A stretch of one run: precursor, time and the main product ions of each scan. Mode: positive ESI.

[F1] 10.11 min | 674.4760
123.013	9
128.032	8
133.068	9
139.073	14
167.016	8
173.077	14
177.128	8
181.087	7
208.143	9
243.009	9
251.220	10
273.025	7
281.143	10
283.145	7
312.295	9
337.164	12
389.267	7
425.301	7
431.280	13
468.955	7
495.277	7
545.227	7
648.770	9
667.705	7
670.563	9
671.123	8
671.516	18
672.417	7
672.465	8
672.510	11
672.558	8
672.599	10
672.765	10
674.478	100

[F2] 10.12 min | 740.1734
104.971	12
117.090	10
118.094	9
177.115	13
206.137	10
233.040	11
251.153	10
281.134	11
291.236	10
295.115	10
371.010	11
436.928	9
438.282	18
440.995	10
478.252	13
526.360	9
535.358	13
571.076	11
576.373	10
585.768	9
614.062	11
653.074	12
736.165	9
736.520	13
737.185	25
737.442	11
737.622	11
738.461	16
738.501	18
740.180	100

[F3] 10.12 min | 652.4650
85.101	7
113.125	7
163.072	7
200.211	9
275.122	8
295.136	8
295.159	8
295.227	9
317.001	9
341.227	7
349.192	6
350.920	7
397.297	8
399.311	12
409.204	7
409.226	7
440.257	7
446.970	8
459.792	7
463.237	9
480.164	8
485.367	7
561.345	7
562.351	10
566.399	6
623.409	8
631.549	8
649.440	18
649.512	10
649.990	9
650.400	7
652.466	100

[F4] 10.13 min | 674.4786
85.097	8
104.008	11
136.981	7
163.057	7
175.132	11
178.990	8
197.074	7
217.107	7
225.124	7
253.104	8
270.971	8
287.120	7
318.922	9
408.264	11
409.731	9
425.249	9
439.010	8
453.306	7
461.193	9
483.302	10
488.118	7
495.286	7
502.315	9
530.350	7
589.316	7
603.916	8
604.563	8
629.198	8
660.428	10
670.546	8
671.588	8
671.997	10
672.039	9
672.472	20
672.823	11
674.477	100

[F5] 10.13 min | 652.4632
82.945	9
132.986	10
175.030	15
202.994	13
213.103	10
217.111	10
249.269	14
250.997	13
283.161	10
305.135	10
311.291	21
312.258	10
312.301	9
316.856	10
324.135	9
331.215	15
339.123	11
357.154	17
390.325	9
401.261	11
405.282	10
417.949	14
457.806	17
463.048	9
501.271	9
536.916	10
542.314	10
549.277	11
643.644	10
648.944	10
649.446	19
649.674	17
650.398	18
652.461	100

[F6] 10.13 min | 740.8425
77.964	11
80.052	12
103.074	12
163.072	10
179.106	14
199.205	12
209.124	14
282.073	14
305.013	10
363.162	11
371.113	11
409.289	12
410.119	14
419.274	11
420.298	17
467.304	11
487.287	12
496.314	12
604.388	14
638.420	10
674.456	12
692.389	11
692.448	11
696.781	12
700.472	21
737.073	11
737.516	21
737.772	11
738.371	10
738.492	20
738.885	16
739.190	20
740.842	100

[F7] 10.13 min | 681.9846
103.077	19
117.090	17
184.983	19
227.181	23
282.281	59
313.225	20
315.199	41
333.129	19
341.207	23
343.874	18
383.120	20
397.201	20
440.205	23
447.225	27
467.972	29
484.334	22
497.910	21
510.823	22
551.333	40
552.357	22
611.324	20
625.396	20
636.923	18
652.462	17
653.987	17
663.447	41
678.186	41
678.427	19
678.951	23
679.513	41
679.545	72
679.939	18
681.983	100

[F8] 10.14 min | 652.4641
85.098	12
89.059	11
153.019	7
173.082	8
251.126	9
265.135	11
283.150	8
285.930	7
289.108	7
295.891	7
297.167	6
337.116	6
346.062	8
353.205	8
375.229	7
387.258	7
397.303	7
408.755	9
485.173	8
488.291	7
509.454	7
523.651	13
548.315	7
580.722	8
610.107	7
634.609	7
648.769	8
649.442	31
649.952	9
649.990	14
650.431	7
652.463	100

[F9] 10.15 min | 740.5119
87.035	12
101.095	12
170.058	10
186.124	12
213.092	10
257.092	10
265.101	11
282.273	10
305.870	12
313.190	10
325.882	15
327.271	14
340.228	11
341.236	11
360.998	9
380.750	11
395.924	19
404.988	9
447.299	17
457.240	9
521.600	12
583.887	10
592.373	9
618.183	10
621.409	11
645.143	15
719.525	12
736.513	9
738.710	11
740.502	100

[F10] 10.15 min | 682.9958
117.089	11
141.151	10
175.147	15
191.171	10
227.927	10
228.820	22
283.113	10
320.189	11
351.211	10
363.234	11
402.942	12
409.770	11
425.187	13
433.197	9
469.344	12
484.956	12
511.377	12
516.340	10
518.314	11
654.121	12
658.126	10
663.456	28
664.456	23
679.134	12
679.543	12
680.235	16
680.468	18
680.547	20
680.732	12
680.962	11
681.026	11
681.412	22
681.484	100
683.000	80

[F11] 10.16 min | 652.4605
80.948	8
81.030	8
113.134	9
175.137	10
179.103	7
208.091	10
209.030	9
256.204	12
296.924	7
299.161	7
301.022	8
338.701	8
377.956	9
380.938	6
397.289	8
410.221	7
421.398	7
430.280	10
445.305	7
473.653	12
486.999	7
529.064	7
586.995	9
589.383	11
646.859	10
648.696	10
649.444	14
650.414	17
650.444	20
650.888	13
652.463	100

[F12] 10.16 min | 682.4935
83.030	15
111.116	17
115.961	13
173.061	17
205.086	10
231.059	11
256.202	16
285.238	17
327.099	12
367.116	22
383.150	10
387.216	14
457.252	11
457.364	10
488.655	13
496.269	16
496.307	10
510.321	21
544.296	12
551.314	13
577.893	10
601.727	15
612.201	16
663.498	14
664.473	18
678.705	12
678.816	13
679.234	11
680.477	38
680.808	19
680.974	29
682.490	100

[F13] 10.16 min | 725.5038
81.030	5
101.094	5
115.076	5
153.981	5
237.111	5
300.800	5
334.975	5
432.794	5
461.207	5
480.366	5
495.269	5
511.013	5
517.014	5
517.623	6
546.733	6
663.516	5
666.354	5
673.118	5
681.939	6
685.435	100
685.952	6
686.432	30
687.377	5
687.449	13
708.260	5
719.296	6
721.473	8
722.202	6
722.502	11
722.570	10
722.721	5
723.451	5
723.575	7
723.660	5
725.498	22

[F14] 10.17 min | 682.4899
85.029	4
99.068	4
133.007	4
209.026	4
219.095	6
251.087	6
269.142	5
273.187	7
305.871	5
330.213	7
343.261	4
357.148	5
369.953	4
401.137	4
405.225	5
429.154	4
453.298	5
458.303	4
495.260	5
514.879	4
526.366	5
554.876	7
641.442	6
654.980	4
663.494	5
664.455	7
669.429	5
678.995	4
679.171	7
679.478	13
679.541	10
680.202	5
680.361	4
680.467	4
680.565	12
682.492	100

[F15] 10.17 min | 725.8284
81.028	6
149.058	6
232.999	6
273.162	6
301.171	7
310.199	6
323.186	6
333.002	6
335.214	8
356.883	7
365.270	6
383.272	8
384.733	7
439.201	9
516.981	8
543.603	9
554.347	9
554.889	6
560.374	8
663.462	11
664.459	10
685.436	100
686.437	38
686.557	7
718.157	8
721.814	7
722.158	7
722.445	7
722.595	7
723.285	11
723.499	6
723.693	7
725.831	59

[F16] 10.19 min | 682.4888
123.046	5
297.212	5
343.262	6
351.157	6
373.262	7
403.781	5
405.226	5
421.268	6
454.968	6
510.332	9
516.815	7
537.338	7
608.407	6
633.266	5
647.445	5
662.647	6
663.461	5
663.686	6
663.783	6
665.166	5
669.426	8
679.479	6
679.548	8
679.890	6
680.224	6
680.299	5
680.460	15
680.552	5
680.766	6
680.914	5
682.490	100

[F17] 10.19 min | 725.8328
117.091	6
186.081	8
262.138	6
309.106	8
335.220	7
341.136	6
389.251	8
390.242	8
408.237	8
438.786	7
462.812	6
465.188	8
469.263	6
495.256	9
505.226	6
535.266	6
551.340	7
592.613	6
621.426	6
664.456	8
680.441	6
685.434	63
686.444	27
687.437	10
700.979	8
703.461	7
721.726	7
723.580	8
723.890	7
724.150	6
724.200	12
725.832	100

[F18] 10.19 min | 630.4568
158.987	12
211.096	13
237.098	16
239.086	14
253.111	13
267.161	12
273.924	11
291.127	12
292.200	14
311.299	14
321.160	20
324.307	16
371.146	13
401.172	11
457.993	14
459.292	20
527.479	14
530.391	11
564.327	14
564.720	19
627.124	15
627.322	11
627.379	13
628.002	14
628.314	11
628.459	14
628.871	11
630.455	100

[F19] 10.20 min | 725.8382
279.203	7
305.870	9
311.894	9
328.997	8
349.159	7
419.304	8
425.131	8
467.314	7
467.823	8
471.122	7
490.333	7
496.323	8
531.268	7
534.134	7
540.355	11
546.380	7
548.679	9
600.460	7
618.928	7
664.456	9
673.139	7
681.209	7
685.328	7
685.443	61
686.430	44
687.459	8
707.019	10
709.108	10
723.452	12
725.836	100

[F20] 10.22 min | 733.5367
87.046	9
129.989	10
157.131	12
175.139	12
208.136	11
270.843	9
302.173	9
323.152	9
331.168	9
337.037	8
376.273	17
400.321	9
475.055	9
483.932	11
489.318	13
524.354	9
537.397	9
547.894	13
564.501	10
576.046	8
604.457	9
604.994	8
668.154	9
679.462	9
707.213	9
709.487	16
717.981	15
730.833	13
731.002	8
731.436	10
731.499	8
731.564	20
732.020	15
733.526	100

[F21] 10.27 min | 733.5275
121.063	7
175.133	9
207.095	7
261.122	8
311.068	7
323.231	7
337.192	9
380.249	7
397.150	8
402.969	6
409.264	7
467.320	10
477.355	8
487.341	7
491.002	8
518.347	15
523.998	7
532.978	8
547.876	7
561.871	8
563.016	8
566.876	8
613.754	8
674.031	8
688.729	8
690.063	6
692.458	8
711.797	7
729.717	8
730.831	7
731.060	7
731.412	9
731.537	19
733.525	100

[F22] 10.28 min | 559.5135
123.041	3
134.996	3
184.956	4
193.042	3
243.029	3
274.068	2
278.151	3
299.166	2
300.022	2
320.108	3
343.232	4
353.790	2
374.124	3
405.183	2
408.842	2
443.086	3
468.322	4
487.093	2
493.180	3
517.044	3
518.999	4
521.992	3
556.419	5
557.435	4
557.559	3
559.518	100

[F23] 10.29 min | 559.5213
80.947	3
81.029	2
101.068	2
138.061	2
173.078	3
179.901	2
192.074	2
195.101	3
209.079	2
217.105	6
231.065	2
244.029	3
282.972	4
283.131	2
300.233	2
322.132	2
326.310	2
333.220	2
335.995	2
353.203	2
394.087	2
394.248	4
397.217	2
417.222	2
441.202	3
491.411	2
492.875	3
516.071	2
530.336	2
549.680	4
556.003	2
556.905	2
557.288	3
557.434	6
557.518	2
559.515	100

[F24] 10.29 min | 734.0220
190.895	10
232.105	11
247.046	11
274.195	13
301.858	17
306.989	10
334.994	11
375.180	11
423.209	9
434.823	10
446.975	9
473.245	11
531.692	11
540.326	10
543.481	10
554.378	10
563.361	10
585.473	11
590.716	10
665.444	12
685.545	21
696.793	9
730.175	12
730.484	10
731.389	12
731.461	21
731.619	10
731.823	14
732.012	15
732.434	15
734.028	100

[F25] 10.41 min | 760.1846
203.024	6
206.138	6
214.139	6
215.114	6
218.119	6
233.176	7
243.158	7
277.209	7
311.202	6
443.332	6
467.818	6
484.147	6
536.163	7
548.859	7
630.923	6
635.408	6
640.440	8
670.510	6
698.447	7
704.483	7
710.988	8
735.146	6
744.860	6
745.514	7
747.901	6
748.262	8
754.291	6
756.494	8
756.551	18
756.850	8
757.224	7
757.483	9
757.594	9
758.517	7
758.611	9
760.183	100

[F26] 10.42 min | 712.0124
123.041	15
157.116	12
158.964	12
193.077	12
209.082	13
215.154	18
259.830	13
273.184	12
282.836	18
313.195	12
329.159	12
331.077	12
405.842	12
425.240	12
471.321	12
524.833	12
541.193	14
551.313	12
558.908	16
559.508	20
582.386	12
676.116	15
692.978	11
709.369	15
709.610	14
709.973	53
710.155	16
710.228	59
710.465	27
710.507	55
712.008	100

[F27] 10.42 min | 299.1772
90.977	7
115.054	6
118.975	5
131.993	12
143.001	6
148.120	7
204.918	6
213.947	5
225.040	7
233.077	7
251.997	6
253.176	5
297.168	5
297.243	4
299.181	100

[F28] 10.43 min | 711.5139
111.094	9
141.162	7
173.086	9
190.902	6
197.154	8
283.009	7
315.048	7
323.195	7
339.986	6
378.987	9
392.301	7
498.703	6
505.348	6
516.965	6
547.039	9
607.383	8
625.873	7
655.359	10
674.440	7
675.989	6
683.757	6
691.651	7
708.482	12
708.536	13
709.498	10
709.547	18
709.769	9
711.512	100

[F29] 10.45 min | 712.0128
87.045	7
101.097	7
141.163	6
159.072	6
186.129	7
229.102	6
320.879	9
355.045	6
396.760	8
445.210	7
447.289	7
456.401	12
473.020	6
497.272	6
520.140	8
540.356	6
629.141	6
630.446	8
643.543	8
653.804	11
663.479	6
688.289	8
701.015	7
705.204	6
708.521	21
708.828	9
708.975	9
709.452	10
709.503	18
709.539	14
709.978	18
710.039	6
710.221	8
710.477	17
712.019	100

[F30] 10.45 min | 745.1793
81.030	8
99.080	6
132.991	8
173.114	7
215.146	7
217.184	6
247.826	8
271.102	7
295.155	10
352.985	7
354.259	8
400.999	6
411.205	8
431.289	6
433.988	8
489.285	7
552.361	6
564.336	6
567.298	6
572.906	6
610.082	7
660.946	7
670.987	6
686.450	8
691.644	7
725.493	15
733.296	6
734.741	7
741.464	10
742.831	7
743.173	14
743.280	12
743.523	7
745.174	100

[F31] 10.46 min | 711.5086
108.090	6
237.067	5
243.131	6
298.026	4
311.701	6
367.207	5
370.222	4
381.348	5
437.249	4
447.299	7
453.296	5
477.997	4
504.007	5
539.353	5
543.323	4
547.242	5
569.308	4
585.480	4
616.896	6
687.483	4
700.520	4
701.529	6
708.453	5
708.496	14
709.030	7
709.203	5
709.500	20
711.514	100

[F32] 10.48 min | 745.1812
83.061	10
161.981	11
219.148	11
233.175	10
255.174	9
275.189	10
362.988	11
371.270	12
372.918	9
380.747	8
409.405	11
467.807	12
609.489	10
612.926	10
619.412	10
626.413	8
681.720	11
696.902	11
699.966	11
711.531	10
712.012	15
720.615	16
726.124	10
737.853	9
741.440	12
741.489	11
742.516	15
742.761	21
742.993	22
743.451	13
743.517	13
743.675	9
745.177	100

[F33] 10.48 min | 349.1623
101.066	33
132.998	31
133.028	29
147.005	34
151.123	25
233.116	29
249.104	36
259.129	38
263.132	23
286.043	36
287.191	44
291.159	22
305.265	36
324.991	22
333.297	22
347.177	100
347.252	29

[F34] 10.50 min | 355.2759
129.985	19
169.087	20
177.997	18
201.025	23
218.990	22
264.987	20
311.069	20
313.193	24
351.707	18
353.183	20
353.266	35
353.358	100
